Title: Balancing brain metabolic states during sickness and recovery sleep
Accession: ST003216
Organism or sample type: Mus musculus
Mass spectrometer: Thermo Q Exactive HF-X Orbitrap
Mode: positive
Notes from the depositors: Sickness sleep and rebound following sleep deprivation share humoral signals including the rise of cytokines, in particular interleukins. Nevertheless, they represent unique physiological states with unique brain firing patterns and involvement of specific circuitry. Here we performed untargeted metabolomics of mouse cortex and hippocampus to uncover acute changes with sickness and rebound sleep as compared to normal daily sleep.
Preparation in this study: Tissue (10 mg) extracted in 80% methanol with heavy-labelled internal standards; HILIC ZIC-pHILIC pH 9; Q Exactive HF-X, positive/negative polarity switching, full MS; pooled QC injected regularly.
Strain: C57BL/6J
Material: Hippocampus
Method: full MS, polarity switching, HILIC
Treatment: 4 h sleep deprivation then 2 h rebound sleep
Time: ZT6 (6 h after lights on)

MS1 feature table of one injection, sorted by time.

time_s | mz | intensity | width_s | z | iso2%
175 | 138.0662 | 1.4e6 | 10 | - | -
175 | 180.1243 | 1.4e6 | 3 | - | -
175 | 134.0713 | 1.4e6 | 3 | - | -
175 | 87.0553 | 1.3e6 | 15 | - | -
175 | 165.0771 | 1.3e6 | 7 | - | -
175 | 114.1025 | 1.3e6 | 8 | - | -
175 | 126.0661 | 1.2e6 | 12 | - | -
175 | 502.2922 | 1.1e6 | 8 | - | -
175 | 152.1182 | 1.1e6 | 3 | - | -
175 | 230.1399 | 1.0e6 | 26 | - | -
175 | 154.0975 | 1.0e6 | 16 | - | -
175 | 121.0761 | 1.0e6 | 3 | - | -
175 | 179.1291 | 9.5e5 | 3 | - | -
175 | 169.1083 | 9.2e5 | 7 | - | -
175 | 117.0658 | 9.2e5 | 15 | - | -
175 | 193.1084 | 8.8e5 | 9 | - | -
175 | 206.1035 | 8.4e5 | 4 | - | -
175 | 189.1134 | 8.3e5 | 13 | - | -
175 | 111.0553 | 8.3e5 | 17 | - | -
175 | 155.1291 | 8.0e5 | 4 | - | -
175 | 130.0975 | 7.9e5 | 22 | - | -
175 | 482.3237 | 7.7e5 | 7 | - | -
175 | 113.1073 | 7.5e5 | 3 | - | -
175 | 206.1399 | 7.3e5 | 7 | - | -
175 | 193.1335 | 7.3e5 | 33 | - | -
175 | 215.1039 | 7.2e5 | 3 | - | -
175 | 216.1243 | 7.2e5 | 3 | - | -
175 | 183.1241 | 6.9e5 | 3 | - | -
175 | 183.0877 | 6.9e5 | 3 | - | -
175 | 123.0915 | 6.9e5 | 12 | - | -
175 | 153.0770 | 6.7e5 | 10 | - | -
175 | 190.0973 | 6.7e5 | 9 | - | -
175 | 194.1037 | 6.7e5 | 4 | - | -
175 | 141.0770 | 6.6e5 | 9 | - | -
175 | 205.1195 | 6.6e5 | 11 | - | -
175 | 174.0774 | 6.6e5 | 3 | - | -
175 | 129.1022 | 6.5e5 | 7 | - | -
175 | 200.0930 | 6.4e5 | 3 | - | -
175 | 82.0651 | 6.2e5 | 3 | - | -
175 | 156.0768 | 6.1e5 | 12 | - | -
175 | 218.1399 | 5.9e5 | 4 | - | -
175 | 120.0556 | 5.9e5 | 15 | - | -
175 | 647.4579 | 5.8e5 | 35 | - | -
175 | 96.0556 | 5.5e5 | 6 | - | -
175 | 142.0611 | 5.2e5 | 4 | - | -
175 | 177.0770 | 5.0e5 | 4 | - | -
175 | 150.0662 | 4.9e5 | 12 | - | -
175 | 156.1131 | 4.8e5 | 8 | - | -
175 | 172.0716 | 4.7e5 | 18 | - | -
175 | 144.0768 | 4.6e5 | 17 | - | -
175 | 232.1192 | 4.6e5 | 6 | - | -
175 | 160.0868 | 4.5e5 | 6 | - | -
175 | 191.0927 | 4.4e5 | 11 | - | -
175 | 241.1194 | 4.3e5 | 3 | - | -
175 | 205.1083 | 4.2e5 | 8 | - | -
175 | 169.1447 | 4.2e5 | 13 | - | -
175 | 158.0924 | 3.9e5 | 20 | - | -
175 | 129.0658 | 3.8e5 | 20 | - | -
175 | 258.1459 | 3.7e5 | 15 | - | -
175 | 244.1302 | 3.4e5 | 11 | - | -
175 | 256.1752 | 3.4e5 | 26 | - | -
175 | 180.0879 | 3.2e5 | 13 | - | -
175 | 222.1347 | 3.1e5 | 17 | - | -
175 | 127.0978 | 2.9e5 | 13 | - | -
176 | 106.0862 | 2.1e6 | 6 | - | -
176 | 544.3391 | 1.8e6 | 4 | - | -
176 | 210.0795 | 1.4e6 | 4 | - | -
176 | 204.1238 | 1.3e6 | 7 | - | -
176 | 480.3080 | 1.2e6 | 7 | - | -
176 | 104.1069 | 1.0e6 | 10 | - | -
176 | 231.1236 | 6.2e5 | 6 | - | -
176 | 155.0927 | 5.2e5 | 19 | - | -
178 | 130.0863 | 4.6e6 | 8 | - | -
178 | 310.1773 | 4.4e6 | 4 | - | -
178 | 103.0946 | 3.9e6 | 4 | - | -
178 | 146.1175 | 3.6e6 | 4 | - | -
178 | 372.3105 | 3.4e6 | 3 | - | -
178 | 176.0376 | 3.0e6 | 4 | - | -
178 | 85.0646 | 2.7e6 | 3 | - | -
178 | 454.2921 | 2.4e6 | 4 | - | -
178 | 400.3414 | 2.2e6 | 4 | - | -
178 | 219.1342 | 2.0e6 | 4 | - | -
178 | 184.1695 | 1.7e6 | 6 | - | -
178 | 125.0838 | 1.4e6 | 18 | - | -
178 | 142.1224 | 1.3e6 | 4 | - | -
178 | 488.1413 | 1.2e6 | 7 | - | -
178 | 343.2951 | 1.1e6 | 4 | - | -
178 | 228.1233 | 1.0e6 | 4 | - | -
178 | 97.0397 | 1.0e6 | 6 | - | -
178 | 81.0699 | 1.0e6 | 8 | - | -
178 | 147.0657 | 9.9e5 | 6 | - | -
178 | 494.3235 | 9.8e5 | 3 | - | -
178 | 201.3448 | 9.7e5 | 4 | - | -
178 | 233.1498 | 9.3e5 | 7 | - | -
178 | 115.0946 | 8.0e5 | 412 | - | -
178 | 172.1693 | 5.0e5 | 9 | - | -
178 | 419.3147 | 4.6e5 | 10 | - | -
179 | 296.0987 | 5.5e6 | 3 | - | -
179 | 127.0502 | 3.7e6 | 6 | - | -
179 | 134.0270 | 3.5e6 | 4 | - | -
